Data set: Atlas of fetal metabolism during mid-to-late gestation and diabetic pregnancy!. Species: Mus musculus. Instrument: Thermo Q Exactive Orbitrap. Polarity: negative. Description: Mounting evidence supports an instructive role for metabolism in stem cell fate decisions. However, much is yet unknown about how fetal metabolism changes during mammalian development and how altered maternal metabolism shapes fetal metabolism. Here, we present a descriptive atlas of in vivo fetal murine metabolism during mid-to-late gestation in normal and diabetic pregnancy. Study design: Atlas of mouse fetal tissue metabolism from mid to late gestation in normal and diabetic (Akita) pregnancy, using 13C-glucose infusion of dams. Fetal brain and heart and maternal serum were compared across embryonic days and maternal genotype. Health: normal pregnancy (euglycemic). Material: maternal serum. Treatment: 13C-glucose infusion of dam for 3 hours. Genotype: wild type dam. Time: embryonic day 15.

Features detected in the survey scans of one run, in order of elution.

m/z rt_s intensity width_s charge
621.8117 1000 1.6e5 16 -
183.0235 1000 1.6e5 29 -
372.8911 1000 1.5e5 23 -
580.3094 1000 1.4e5 20 2
100.9906 1000 1.4e5 26 -
143.9898 1000 1.4e5 26 -
73.7257 1000 1.4e5 20 -
732.0886 1000 1.4e5 27 -
416.8971 1000 1.3e5 13 -
321.9133 1000 1.2e5 20 -
719.2584 1000 1.2e5 23 -
100.2170 1000 1.2e5 16 -
970.6787 1000 1.1e5 13 -
91.6359 1000 1.1e5 13 -
144.9929 1000 1.0e5 33 -
83.7239 1000 9.8e4 20 -
633.2912 1000 9.5e4 26 -
248.9958 1000 9.1e4 23 -
99.0046 1000 8.6e4 23 -
772.2421 1000 8.1e4 30 -
180.9247 1000 7.8e4 23 -
122.9620 1003 5.4e5 26 -
590.8114 1003 5.0e5 20 -
359.8902 1003 4.4e5 23 -
449.8585 1003 4.4e5 20 -
294.8849 1003 4.0e5 20 -
601.8027 1003 4.0e5 13 -
182.9873 1003 3.8e5 33 -
270.9413 1003 3.7e5 23 -
204.9691 1003 3.5e5 29 -
256.9256 1003 3.3e5 23 -
400.8385 1003 3.3e5 20 -
294.9530 1003 3.3e5 13 -
310.9337 1003 3.3e5 20 -
122.9559 1003 3.2e5 20 -
383.8873 1003 3.1e5 20 -
758.7495 1003 3.0e5 20 -
462.8659 1003 2.9e5 20 -
122.9473 1003 2.9e5 20 -
250.9386 1003 2.9e5 23 -
334.9598 1003 2.8e5 20 -
188.9015 1003 2.7e5 13 -
123.9998 1003 2.7e5 33 -
188.9492 1003 2.6e5 23 -
228.9056 1003 2.5e5 23 -
400.9510 1003 2.4e5 20 -
489.8515 1003 2.3e5 20 -
228.8834 1003 2.2e5 16 -
122.9850 1003 2.1e5 23 -
188.9542 1003 2.0e5 23 -
150.9608 1003 2.0e5 26 -
122.9739 1003 2.0e5 29 -
180.9592 1003 2.0e5 20 -
228.9767 1003 1.9e5 16 -
568.8298 1003 1.9e5 20 -
206.9384 1003 1.9e5 23 -
139.9924 1003 1.8e5 16 -
296.9178 1003 1.7e5 16 -
666.2774 1003 1.6e5 26 -
131.9662 1003 1.6e5 26 -
334.9213 1003 1.5e5 20 -
165.0130 1003 1.5e5 23 -
188.9517 1003 1.4e5 20 -
84.9891 1003 1.4e5 29 -
864.7118 1003 1.4e5 20 -
746.7437 1003 1.4e5 20 -
271.9364 1003 1.3e5 13 -
168.9714 1003 1.2e5 29 -
228.9520 1003 1.2e5 16 -
109.9843 1003 1.1e5 20 -
465.8533 1003 1.1e5 13 -
749.7576 1003 1.1e5 30 -
686.2734 1003 1.0e5 30 -
312.9726 1003 9.7e4 16 -
182.9978 1003 8.3e4 43 -
114.9997 1003 6.1e4 26 -
229.0214 1006 5.1e5 26 -
228.9565 1006 4.4e5 26 -
946.6591 1006 4.3e5 13 -
587.7942 1006 3.4e5 13 -
188.9201 1006 3.2e5 20 -
122.9569 1006 3.1e5 23 -
409.3548 1006 3.0e5 13 -
673.7613 1006 3.0e5 13 -
188.9576 1006 2.9e5 16 -
122.9832 1006 2.8e5 16 -
122.9764 1006 2.7e5 16 -
188.9717 1006 2.6e5 9 -
295.0355 1006 2.6e5 23 -
356.3732 1006 2.5e5 13 -
167.0129 1006 2.4e5 29 -
228.9079 1006 2.4e5 16 -
140.9940 1006 2.2e5 29 -
206.9799 1006 2.1e5 23 -
163.0135 1006 1.9e5 26 -
376.3692 1006 1.9e5 13 -
141.0202 1006 1.8e5 29 -
185.0325 1006 1.7e5 26 -
140.9707 1006 1.5e5 29 -
162.9449 1006 1.4e5 13 -
205.0054 1006 1.2e5 26 -
166.9410 1006 1.0e5 16 -
302.8893 1009 5.8e5 16 -
383.8544 1009 5.5e5 13 -
293.8973 1009 4.7e5 16 -
101.0115 1009 4.6e5 19 -
359.8689 1009 3.0e5 13 -
458.8301 1009 2.6e5 13 -
606.7859 1009 2.0e5 10 -
100.9778 1009 1.9e5 16 -
99.0411 1009 1.4e5 29 -
134.9839 1009 1.3e5 81 -
143.0309 1009 1.1e5 33 -
206.9275 1009 5.5e4 23 -
434.8113 1013 5.1e5 13 -
253.9049 1013 3.6e5 16 -
290.8923 1013 2.9e5 13 -
181.9458 1013 1.5e5 19 -
146.9849 1013 1.3e5 33 -
269.8999 1013 1.2e5 13 -
182.9540 1013 1.0e5 23 -
224.9207 1013 7.6e4 33 -
138.9286 1013 6.9e4 16 -
344.8605 1016 4.9e5 13 -
266.9126 1016 4.9e5 16 -
244.9303 1016 4.2e5 23 -
138.9567 1016 3.3e5 13 -
138.8963 1016 2.6e5 16 -
138.9825 1016 1.5e5 26 -
182.8638 1016 1.3e5 13 -
182.9214 1016 1.1e5 16 -
216.9297 1016 9.6e4 19 -
548.7433 1019 5.6e5 13 -
466.7593 1019 5.5e5 13 -
564.7173 1019 5.2e5 13 -
384.8140 1019 4.7e5 13 -
306.8660 1019 4.5e5 13 -
360.8344 1019 3.9e5 16 -
504.7536 1019 3.7e5 13 -
488.8058 1019 3.4e5 13 -
269.8790 1019 3.4e5 16 -
406.8218 1019 2.8e5 16 -
520.7273 1019 2.8e5 13 -
366.8671 1019 2.8e5 13 -
526.7613 1019 2.6e5 13 -
158.9485 1019 2.5e5 19 -
220.9228 1019 2.2e5 23 -
220.7984 1019 1.8e5 16 -
566.7153 1019 1.8e5 13 -
506.7778 1019 1.4e5 13 -
180.9506 1019 1.2e5 13 -
163.9351 1019 1.1e5 16 -
325.8449 1019 1.1e5 16 -
580.6911 1022 5.1e5 16 -
400.7879 1022 4.7e5 13 -
504.7796 1022 4.5e5 13 -
482.7334 1022 4.5e5 16 -
285.8528 1022 4.3e5 20 -
542.7353 1022 3.6e5 16 -
444.7776 1022 3.3e5 13 -
203.9068 1022 3.0e5 19 -
602.6729 1022 2.6e5 13 -
138.9588 1022 2.4e5 26 -
642.6910 1022 2.2e5 13 -
582.6893 1022 2.2e5 13 -
116.9615 1022 2.0e5 33 -
160.9713 1022 2.0e5 23 -
72.9752 1022 1.7e5 26 -
194.9064 1022 1.7e5 19 -
536.7011 1022 1.7e5 10 -
224.8821 1022 1.7e5 16 -
198.9365 1022 1.7e5 10 -
116.9635 1022 1.6e5 26 -
182.9359 1022 1.5e5 101 -
160.9399 1022 1.5e5 13 -
280.8487 1022 1.4e5 16 -
72.9514 1022 1.3e5 20 -
664.6727 1022 1.3e5 13 -
341.8187 1022 1.2e5 16 -
240.8946 1022 1.2e5 16 -
702.6288 1022 1.2e5 13 -
620.6450 1022 1.2e5 13 -
362.7938 1022 1.1e5 13 -
385.8082 1022 1.0e5 13 -
324.8377 1022 1.0e5 16 -
544.7334 1022 1.0e5 13 -
115.9739 1026 5.0e5 26 -
416.7619 1026 4.9e5 13 -
460.7516 1026 4.9e5 13 -
558.7090 1026 4.7e5 16 -
116.9238 1026 4.4e5 23 -
498.7072 1026 4.1e5 16 -
596.6646 1026 3.8e5 16 -
116.9622 1026 3.6e5 26 -
620.7093 1026 3.3e5 16 -
658.6651 1026 3.2e5 16 -
376.8083 1026 3.2e5 16 -
116.9734 1026 3.1e5 13 -
141.9720 1026 3.1e5 26 -
522.7514 1026 3.0e5 16 -
236.8212 1026 2.7e5 26 -
160.9251 1026 2.6e5 20 -
97.9822 1026 2.5e5 26 -
198.8727 1026 2.5e5 16 -
598.6632 1026 2.1e5 16 -
154.8925 1026 1.9e5 16 -
160.9410 1026 1.9e5 10 -
560.7074 1026 1.8e5 16 -
160.9548 1026 1.7e5 23 -
618.6468 1026 1.6e5 13 -
160.8928 1026 1.6e5 20 -
622.7077 1026 1.6e5 16 -
696.6211 1026 1.6e5 13 -
660.6635 1026 1.6e5 13 -
198.8935 1026 1.6e5 13 -
384.8401 1026 1.6e5 13 -
634.6202 1026 1.6e5 13 -
236.7615 1026 1.5e5 16 -
198.8281 1026 1.5e5 16 -
154.9070 1026 1.4e5 16 -
680.6476 1026 1.4e5 13 -
159.9637 1026 1.4e5 23 -
552.6748 1026 1.3e5 16 -
100.9630 1026 1.3e5 20 -
154.8618 1026 1.2e5 16 -
154.9198 1026 1.2e5 16 -
197.9197 1026 1.2e5 16 -
482.7981 1026 1.1e5 13 -
182.8964 1026 1.0e5 94 -
720.6656 1026 9.9e4 13 -
287.8511 1026 9.5e4 13 -
418.7601 1026 9.4e4 10 -
734.5766 1026 9.4e4 13 -
160.9534 1026 9.1e4 26 -
116.9648 1026 8.9e4 26 -
116.9660 1026 8.2e4 23 -
636.6186 1026 8.0e4 13 -
682.6450 1026 7.6e4 20 -
500.7061 1026 7.3e4 13 -
698.6192 1026 7.1e4 13 -
236.8110 1026 6.4e4 13 -
74.9723 1026 5.1e4 23 -
118.9416 1026 4.7e4 23 -
430.7375 1029 5.9e5 20 -
512.6827 1029 5.7e5 16 -
242.8938 1029 5.1e5 20 -
240.8561 1029 5.1e5 20 -
476.7252 1029 5.0e5 16 -
538.7253 1029 4.6e5 16 -
301.8267 1029 4.6e5 16 -
360.8604 1029 4.5e5 20 -
636.6833 1029 4.2e5 16 -
574.6830 1029 3.7e5 16 -
498.7716 1029 3.4e5 20 -
98.9470 1029 3.2e5 23 -
514.6808 1029 2.8e5 16 -
674.6389 1029 2.6e5 16 -
432.7356 1029 2.6e5 16 -
340.8115 1029 2.5e5 20 -
392.7822 1029 2.2e5 16 -
576.6815 1029 2.1e5 16 1
638.6815 1029 2.1e5 16 -
612.6388 1029 2.0e5 16 -
174.9225 1029 1.7e5 20 -
598.7276 1029 1.7e5 16 -
440.7675 1029 1.7e5 16 -
401.7824 1029 1.7e5 16 -
676.6374 1029 1.7e5 16 -
296.8222 1029 1.6e5 16 -
378.7676 1029 1.5e5 16 -
202.9000 1029 1.5e5 20 -
614.6367 1029 1.4e5 16 -
159.0049 1029 1.4e5 30 -
712.5943 1029 1.3e5 13 -
736.6386 1029 1.2e5 16 -
500.7697 1029 1.2e5 16 -
219.8808 1029 1.1e5 16 -
240.8623 1029 1.1e5 13 -
354.8265 1029 9.7e4 13 -
650.5941 1029 9.0e4 13 -
119.0000 1029 8.7e4 20 -
158.9100 1029 8.5e4 16 -
363.8268 1029 8.5e4 16 -
478.7237 1029 8.4e4 16 -
774.5943 1029 8.3e4 10 -
362.8585 1029 8.0e4 16 -
182.9382 1029 8.0e4 27 -
115.0150 1029 7.7e4 20 -
758.6202 1029 7.6e4 13 -
210.8804 1029 7.3e4 13 -
508.7309 1029 7.1e4 10 -
97.9633 1029 7.0e4 17 -
678.6385 1029 7.0e4 13 -
302.8562 1029 6.7e4 13 -
244.8918 1029 6.7e4 20 -
310.8370 1029 6.5e4 26 -
114.9787 1029 6.4e4 23 -
150.9454 1029 5.5e4 23 -
116.9911 1032 5.6e5 23 -
116.9255 1032 2.6e5 10 -
161.0015 1032 1.9e5 20 -
134.9685 1032 1.8e5 26 -
232.9038 1032 1.3e5 26 -
303.8248 1032 1.3e5 16 -
357.7929 1032 1.2e5 16 -
196.9245 1032 1.1e5 20 -
194.9477 1032 1.1e5 34 -
182.9089 1032 8.9e4 20 -
179.9280 1032 8.8e4 20 -
160.8955 1032 8.7e4 20 -
130.9736 1032 6.5e4 23 -
259.8778 1032 5.8e4 17 -
340.8283 1032 5.6e4 17 -
118.9698 1032 5.1e4 20 -
698.6832 1032 4.8e4 13 -
94.9914 1035 3.3e5 36 -
160.9276 1035 1.5e5 13 -
182.9908 1035 1.2e5 87 -
203.9112 1035 7.3e4 14 -
150.9578 1035 6.9e4 20 -
124.9642 1035 5.7e4 14 -
176.9373 1035 5.3e4 20 -
184.9862 1035 3.7e4 86 -
121.9653 1039 5.8e4 14 -
85.0103 1039 3.5e4 17 -
116.9930 1042 5.5e4 25 -
184.8916 1042 3.2e4 21 -
185.0258 1046 2.9e4 35 -
95.0018 1046 1.7e4 242 -
94.9914 1049 5.2e5 14 -
604.6717 1049 1.7e4 18 -
664.6730 1053 3.1e4 18 -
184.9511 1053 2.7e4 119 -
566.7156 1053 2.0e4 18 -
506.7519 1053 1.7e4 21 -
548.7434 1056 3.9e4 25 -
504.7543 1056 3.3e4 21 -
586.6992 1056 3.3e4 25 -
570.7249 1056 2.9e4 25 -
380.8207 1056 2.3e4 18 -
526.7617 1056 2.1e4 21 -
161.9432 1056 1.9e4 14 -
448.7879 1060 1.1e5 29 -
384.8142 1060 3.0e4 29 -
450.7855 1060 2.6e4 22 -
488.7804 1060 2.5e4 25 -
94.9686 1060 2.3e4 83 -
420.8129 1060 1.7e4 33 -
304.8684 1064 1.2e5 33 -
298.8754 1064 3.5e4 29 -
364.8468 1064 3.0e4 29 -
146.9847 1064 2.8e4 50 -
532.7696 1064 2.5e4 29 -
256.8627 1064 2.2e4 29 -
324.8548 1064 2.2e4 25 -
368.8402 1064 2.0e4 29 -
554.7505 1064 1.9e4 25 -
306.8663 1064 1.7e4 32 -
366.8425 1067 1.3e5 36 -
432.8139 1067 9.3e4 32 -
182.9553 1067 8.5e4 86 -
216.9298 1067 7.0e4 50 -
282.9019 1067 4.7e4 58 -
388.8502 1067 3.1e4 25 -
182.9457 1067 2.7e4 39 -
410.8320 1067 2.4e4 40 -
472.8069 1067 2.2e4 36 -
348.8713 1067 2.1e4 104 -
205.9154 1067 1.9e4 54 -
470.8086 1067 1.8e4 43 -
296.8550 1067 1.8e4 39 -
514.7695 1067 1.8e4 32 -
244.9047 1071 3.7e5 68 -
308.8812 1071 2.2e4 36 -
480.7816 1071 2.1e4 29 -
212.9566 1071 1.9e4 36 -
344.8607 1071 1.7e4 21 -
310.8764 1074 2.0e5 65 1
350.8686 1074 1.1e5 58 -
288.8946 1074 6.4e4 69 -
416.8409 1074 5.2e4 54 -
240.8886 1074 3.3e4 76 -
174.9165 1074 3.1e4 90 -
250.9176 1074 3.0e4 65 -
442.8282 1074 2.6e4 133 -
464.8081 1074 2.0e4 54 -
492.7886 1074 1.9e4 57 -
183.0297 1078 7.9e4 18 -
182.8981 1078 7.7e4 39 -
210.9248 1078 5.4e4 97 -
185.0279 1078 2.7e4 18 -
327.9836 1078 2.5e4 97 -
400.8663 1078 2.1e4 105 -
458.8023 1078 2.1e4 79 -
182.9380 1082 7.6e4 21 -
184.9888 1082 3.2e4 51 -
292.8740 1082 2.1e4 101 -
358.8454 1082 2.1e4 90 -
280.8812 1082 2.1e4 72 -
101.9793 1082 2.0e4 104 -
